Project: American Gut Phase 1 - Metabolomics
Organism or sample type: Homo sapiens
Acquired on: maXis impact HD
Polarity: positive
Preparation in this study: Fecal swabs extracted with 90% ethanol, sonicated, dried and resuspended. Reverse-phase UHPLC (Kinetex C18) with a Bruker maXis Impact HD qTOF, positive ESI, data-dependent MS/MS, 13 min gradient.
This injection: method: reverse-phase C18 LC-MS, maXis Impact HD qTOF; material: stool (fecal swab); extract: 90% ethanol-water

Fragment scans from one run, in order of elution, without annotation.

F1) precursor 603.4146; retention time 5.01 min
89.059 6
133.085 7
171.137 100
172.141 11
177.112 3
585.385 26
586.387 7
603.414 25

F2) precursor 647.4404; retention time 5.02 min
89.060 7
133.085 7
171.138 100
172.140 10
177.111 2
629.411 10
630.416 2
647.439 17

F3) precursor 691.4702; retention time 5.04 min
89.059 8
133.085 9
171.138 100
172.141 13
177.113 4
551.307 2
673.437 12
674.440 4
691.469 22

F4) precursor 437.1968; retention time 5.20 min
113.135 7
190.095 7
195.110 7
210.150 7
243.128 7
350.256 6
389.109 7
391.145 14
400.139 9
402.131 9
403.145 8
405.166 8
405.225 7
406.164 8
407.116 7
409.121 7
424.189 7
429.726 6
430.135 15
432.162 8
434.920 6
437.196 100

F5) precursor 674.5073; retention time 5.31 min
87.045 11
117.089 36
221.137 21
233.169 12
235.225 12
349.254 14
357.143 28
359.153 15
375.215 22
377.184 11
380.194 11
450.251 13
549.977 11
553.256 11
555.279 13
568.827 12
644.107 13
657.474 37
658.476 21
671.422 13
672.905 14
674.511 100

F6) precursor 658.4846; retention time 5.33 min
117.090 100
118.095 11
133.085 9
175.133 34
176.138 15
185.151 22
197.153 8
221.133 9
233.174 25
269.209 16
291.213 16
335.165 10
344.229 7
353.184 12
367.184 10
407.298 14
547.324 10
551.670 8
559.316 6
655.319 15
655.430 7
656.320 7

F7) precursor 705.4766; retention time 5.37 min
161.130 2
167.106 2
195.141 2
203.182 2
215.182 4
221.152 3
243.209 2
275.200 2
339.268 6
357.278 100
358.283 34
359.284 3
375.291 13
376.293 5
699.328 3

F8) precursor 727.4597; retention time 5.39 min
89.061 4
133.086 3
225.166 5
323.260 9
357.280 4
358.283 6
410.328 3
413.261 10
414.274 6
415.281 100
416.284 30
418.289 5
433.289 13
434.299 6
545.276 4
605.312 3
667.324 4
703.281 3
721.311 5
724.324 5
724.403 6
725.337 14

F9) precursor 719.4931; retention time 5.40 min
133.094 5
147.118 6
167.108 4
171.135 7
177.109 5
187.146 5
197.136 5
221.150 5
223.143 4
225.169 4
229.194 4
281.187 6
339.271 9
355.264 16
356.269 7
357.279 100
358.280 19
373.271 10
375.285 6
410.327 13
658.315 4
663.295 4

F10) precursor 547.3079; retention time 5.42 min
80.052 4
133.100 6
146.106 3
171.142 6
173.131 6
185.136 4
188.103 3
229.194 6
231.170 5
245.150 5
247.167 9
283.140 5
305.181 4
311.160 4
398.762 4
420.974 6
421.248 4
487.324 4
506.318 4
544.352 4
545.329 8
547.308 100

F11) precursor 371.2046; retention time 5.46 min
81.067 2
89.058 3
92.062 4
119.082 5
144.095 2
147.114 2
155.112 2
156.995 2
161.134 2
169.119 2
186.962 2
201.161 3
211.159 3
227.144 2
229.079 2
251.201 5
268.791 2
301.215 2
346.211 3
347.136 2
367.671 2
371.203 100

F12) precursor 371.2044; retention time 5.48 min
155.100 3
160.012 4
169.103 3
175.096 3
185.022 3
196.052 2
207.172 3
207.948 4
214.068 3
219.135 3
251.209 4
252.171 3
252.982 4
289.153 3
292.861 3
326.071 3
329.205 3
335.140 3
346.201 6
346.228 4
347.211 3
371.206 100

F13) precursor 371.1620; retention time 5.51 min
86.102 5
97.062 5
120.087 6
133.100 5
147.079 5
163.143 4
171.135 6
177.109 5
205.158 7
217.159 6
251.210 5
254.829 8
310.251 4
317.252 5
323.167 6
329.197 5
333.275 8
339.748 5
346.208 8
355.259 4
356.018 5
371.162 100

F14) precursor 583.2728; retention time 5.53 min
101.059 3
119.083 5
129.067 3
133.087 3
145.101 4
171.140 5
201.164 10
259.204 3
319.220 3
341.209 9
401.231 4
403.205 5
461.254 8
462.271 4
463.228 7
463.272 3
464.235 7
521.277 14
523.250 18
524.261 5
581.293 94
583.276 100

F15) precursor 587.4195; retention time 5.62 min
89.059 4
133.085 4
177.112 3
199.169 100
200.172 14
569.390 22
570.394 7
587.420 19

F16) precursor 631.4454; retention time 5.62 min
89.059 5
133.085 5
177.111 2
199.169 100
200.173 12
613.416 11
614.419 4
631.446 15

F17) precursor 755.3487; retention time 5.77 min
87.043 7
89.058 7
121.064 7
171.123 7
253.195 10
313.220 7
374.242 12
455.243 9
513.290 6
515.257 10
573.315 9
633.335 10
635.328 12
636.310 8
693.346 22
694.344 9
695.330 24
696.338 7
752.414 6
753.369 95
753.502 6
755.347 100

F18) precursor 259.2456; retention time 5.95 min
85.104 3
94.064 3
145.065 3
212.213 2
212.236 19
214.136 2
230.247 100
231.249 24
232.255 4
240.231 46
241.234 11
259.246 25

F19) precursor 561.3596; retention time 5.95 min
133.084 19
147.117 6
177.110 10
189.169 6
203.178 5
210.117 7
232.138 6
243.148 9
247.098 6
309.193 5
383.247 7
496.281 5
512.321 12
512.839 9
554.325 6
554.690 5
558.319 10
558.359 11
559.334 12
559.381 21
559.678 8
561.360 100

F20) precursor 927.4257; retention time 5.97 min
131.086 7
133.086 9
141.068 6
177.107 11
195.115 9
323.234 7
385.179 8
507.277 13
566.300 7
567.294 15
625.353 19
687.329 7
805.400 7
826.570 18
865.442 7
867.395 18
868.398 7
923.443 15
924.455 7
925.445 55
925.576 17
927.427 100

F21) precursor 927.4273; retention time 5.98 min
143.084 10
165.161 6
169.100 9
183.117 7
251.177 5
365.248 7
567.291 6
627.314 9
627.340 7
687.377 6
805.403 7
807.382 8
865.423 7
866.423 6
867.401 10
923.034 7
923.413 6
923.472 10
923.574 7
924.552 8
925.433 47
927.425 100

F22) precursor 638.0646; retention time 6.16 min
85.100 27
87.043 23
89.059 100
121.063 28
124.079 30
133.085 91
144.075 35
165.091 23
166.090 27
177.112 46
199.126 24
221.139 39
232.127 24
243.151 19
247.204 39
291.231 35
311.702 21
407.205 28
451.228 17
636.075 45
636.407 43
638.059 98

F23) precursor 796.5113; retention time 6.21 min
89.059 4
133.085 5
177.111 2
221.137 2
227.200 3
228.204 3
291.230 2
595.332 2
792.558 2
793.478 18
793.555 1
793.979 13
794.478 8
794.984 4
796.512 100

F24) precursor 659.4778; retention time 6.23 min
89.059 6
133.085 8
177.112 5
221.138 2
227.200 100
228.204 16
641.448 11
642.451 4
659.478 20

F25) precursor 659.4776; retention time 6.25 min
89.059 6
133.085 8
177.112 6
221.138 3
227.200 100
228.204 15
641.447 18
642.450 6
659.477 28

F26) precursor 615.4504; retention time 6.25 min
89.059 6
133.085 6
177.112 3
227.200 100
228.204 14
597.422 14
598.424 5
615.451 15

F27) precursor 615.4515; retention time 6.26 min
89.059 5
133.085 7
177.112 3
227.200 100
228.204 17
597.420 17
598.425 6
615.451 19

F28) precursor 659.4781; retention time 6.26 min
89.059 7
133.085 7
177.112 4
227.200 100
228.203 17
641.449 12
642.452 4
659.478 18

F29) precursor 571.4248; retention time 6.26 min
89.059 4
133.085 4
177.112 3
227.200 100
228.204 15
553.395 18
554.399 5
571.425 11

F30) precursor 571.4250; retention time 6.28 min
89.059 5
133.085 5
177.112 2
227.200 100
228.204 15
553.395 16
554.398 5
571.426 9

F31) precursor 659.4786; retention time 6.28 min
89.059 5
133.085 7
177.111 3
227.201 100
228.203 16
641.448 10
642.451 4
659.478 15

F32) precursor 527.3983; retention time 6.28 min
89.059 4
133.085 4
227.201 100
228.204 15
509.369 16
510.372 5
527.398 6

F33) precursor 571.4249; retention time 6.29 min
89.059 4
133.085 4
177.112 2
227.201 100
228.204 16
553.395 14
554.399 4
571.425 8

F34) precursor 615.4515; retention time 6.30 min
89.059 4
133.085 6
177.112 3
227.200 100
228.204 15
597.422 15
598.425 5
615.451 15

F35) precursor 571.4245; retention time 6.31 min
89.059 4
133.085 4
177.112 2
227.201 100
228.204 15
553.397 17
554.399 5
571.424 9

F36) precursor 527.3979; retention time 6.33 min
89.059 3
133.085 4
227.201 100
228.204 15
509.368 17
510.373 5
527.398 5

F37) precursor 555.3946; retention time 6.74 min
109.101 2
119.082 2
133.085 3
166.088 3
177.112 3
188.106 3
227.200 100
228.203 11
231.208 4
255.231 11
256.235 3
257.228 5
493.282 2
499.326 2
509.363 3
537.356 2
544.856 2
552.874 2
553.299 11
555.389 15

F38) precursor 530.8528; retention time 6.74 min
87.043 5
89.060 37
95.080 7
102.068 5
117.054 5
133.084 7
177.112 12
221.134 10
231.206 8
236.179 5
255.232 97
256.235 15
268.836 5
289.175 6
457.273 13
458.272 5
513.317 5
522.309 8
524.315 5
528.799 6
529.197 6
529.300 100

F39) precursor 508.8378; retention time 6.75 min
85.100 3
89.059 11
102.066 3
107.074 3
133.085 16
144.078 4
175.094 2
177.113 5
227.201 100
228.206 7
255.233 62
256.234 14
257.231 3
279.827 3
327.209 3
387.249 3
447.282 5
465.336 5
500.351 2
500.820 4
501.334 2
507.294 16

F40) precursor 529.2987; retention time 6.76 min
89.059 11
95.084 4
105.023 4
124.079 4
133.084 15
166.087 5
177.114 5
227.210 4
231.209 6
232.126 5
255.230 73
256.231 10
457.274 9
458.284 4
509.404 8
522.837 4
526.382 4
526.437 5
526.839 8
527.312 7
527.364 4
529.299 100

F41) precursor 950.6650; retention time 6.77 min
89.058 6
117.093 3
131.069 3
133.085 12
143.088 2
175.094 2
177.115 3
227.198 2
255.232 100
256.236 25
257.243 2
387.308 2
481.264 2
893.471 3
947.553 2
948.518 3
950.663 48

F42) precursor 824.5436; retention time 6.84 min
255.232 3
256.234 3
595.330 2
820.587 2
824.543 100

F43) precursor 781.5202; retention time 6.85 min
779.514 100
781.521 11

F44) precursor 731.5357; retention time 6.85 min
89.059 5
133.085 5
177.111 3
255.232 100
256.235 17
713.505 13
714.507 4
731.536 33

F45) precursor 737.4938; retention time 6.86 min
735.488 100
737.494 11

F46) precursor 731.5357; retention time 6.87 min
89.059 5
133.085 6
255.232 100
256.235 15
507.277 2
713.505 7
714.509 2
731.535 19

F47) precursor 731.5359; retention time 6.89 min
89.059 7
133.085 8
177.111 3
255.232 100
256.235 18
507.278 2
713.507 9
714.505 3
731.535 23

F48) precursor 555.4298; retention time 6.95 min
89.059 3
133.085 2
255.231 100
256.235 19
537.400 16
538.404 4
555.429 7

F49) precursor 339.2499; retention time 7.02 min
91.054 6
113.053 4
147.118 6
197.191 10
201.162 8
223.206 11
229.096 6
287.277 9
294.250 6
312.132 7
336.973 8
337.228 5
337.319 6
339.253 100

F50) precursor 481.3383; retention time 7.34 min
87.044 4
89.058 28
95.085 4
102.069 5
133.085 28
177.113 17
178.112 2
221.131 7
270.248 3
283.173 3
283.263 100
284.267 22
285.264 4
329.730 3
415.268 3
470.804 2
478.819 3
479.292 3
479.335 14
479.403 4

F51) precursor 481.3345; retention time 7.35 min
85.101 2
89.059 19
124.084 4
131.069 3
133.085 22
144.076 2
155.102 2
177.111 13
221.134 6
223.156 2
283.262 100
284.265 17
285.271 2
479.337 14

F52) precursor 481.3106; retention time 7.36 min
81.068 2
89.059 18
95.086 2
109.099 2
124.080 2
133.085 17
155.099 2
177.109 4
178.117 2
199.126 2
221.139 3
239.233 3
265.162 2
283.263 75
284.267 16
309.191 2
351.704 2
470.307 2
470.823 2
479.333 8
481.306 100

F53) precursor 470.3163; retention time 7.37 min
81.068 4
89.059 15
97.104 3
109.101 3
123.120 3
133.084 8
165.133 2
221.138 3
221.224 4
232.133 3
239.234 3
283.263 100
284.098 3
284.264 17
285.274 3
290.286 2
297.248 2
351.206 4
352.325 2
377.216 4
443.280 2
470.314 11

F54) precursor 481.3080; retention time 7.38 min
80.055 2
81.068 2
89.058 11
95.085 2
133.084 14
155.099 4
177.111 6
188.103 1
199.171 2
221.140 4
239.233 2
283.262 67
284.266 14
285.274 2
470.327 2
478.304 1
479.331 3
481.308 100

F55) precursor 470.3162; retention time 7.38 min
85.100 5
89.060 11
95.082 4
121.103 6
123.124 4
133.085 8
165.163 4
173.111 4
175.136 3
177.111 6
188.103 9
197.123 3
210.118 5
232.131 3
239.238 12
283.264 100
284.267 30
301.275 3
322.310 3
426.513 4
467.278 4
470.316 12

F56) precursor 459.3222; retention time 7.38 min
89.059 20
95.085 5
133.086 17
146.095 4
177.111 11
221.139 4
239.240 3
265.160 2
283.263 100
284.267 15
285.269 2
307.264 2
310.311 4
457.350 18

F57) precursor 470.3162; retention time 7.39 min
89.058 10
95.085 5
97.102 3
109.102 4
133.089 8
144.078 2
188.103 5
232.133 2
239.232 5
283.219 3
283.263 100
284.263 18
285.268 3
329.237 3
437.230 2
461.281 2
470.319 16

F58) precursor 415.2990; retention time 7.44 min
80.054 8
87.042 10
89.061 38
124.081 7
133.089 19
138.142 10
149.008 7
151.141 7
165.159 6
177.093 6
221.142 6
222.132 7
230.246 6
235.243 20
239.229 7
240.078 6
283.264 100
284.269 32
285.295 7
355.290 8
375.178 6
413.263 6

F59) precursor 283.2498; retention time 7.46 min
85.100 48
88.074 42
97.064 52
123.082 34
124.115 38
151.152 86
206.864 42
242.768 34
246.242 100
248.252 34

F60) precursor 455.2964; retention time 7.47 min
89.063 6
135.114 6
161.126 7
163.149 12
171.138 6
197.925 7
211.158 6
217.201 10
227.200 5
283.265 8
318.746 5
333.279 7
333.314 5
367.296 6
394.344 5
395.159 7
415.987 5
416.797 5
449.296 4
452.324 4
453.330 5
455.299 100

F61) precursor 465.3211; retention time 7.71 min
89.057 10
131.087 9
163.076 5
177.107 5
178.111 7
189.164 9
223.204 5
227.195 13
245.148 5
252.986 11
267.169 11
283.268 11
286.998 5
299.064 9
332.752 5
339.273 7
345.276 7
405.266 6
405.302 15
406.297 7
462.413 5
465.316 100

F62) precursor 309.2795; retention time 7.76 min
95.087 5
107.085 5
114.059 5
135.115 6
137.099 10
147.117 7
169.098 5
191.181 7
244.887 4
260.235 6
267.136 5
268.304 14
309.275 100

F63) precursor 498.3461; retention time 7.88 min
80.053 4
81.071 4
87.045 4
89.057 18
101.986 4
121.102 4
123.112 6
131.066 4
133.084 37
171.135 6
177.111 26
197.176 4
221.134 4
228.208 6
291.131 5
311.293 100
311.363 4
312.296 30
485.285 4
495.322 4
495.822 7
498.347 21
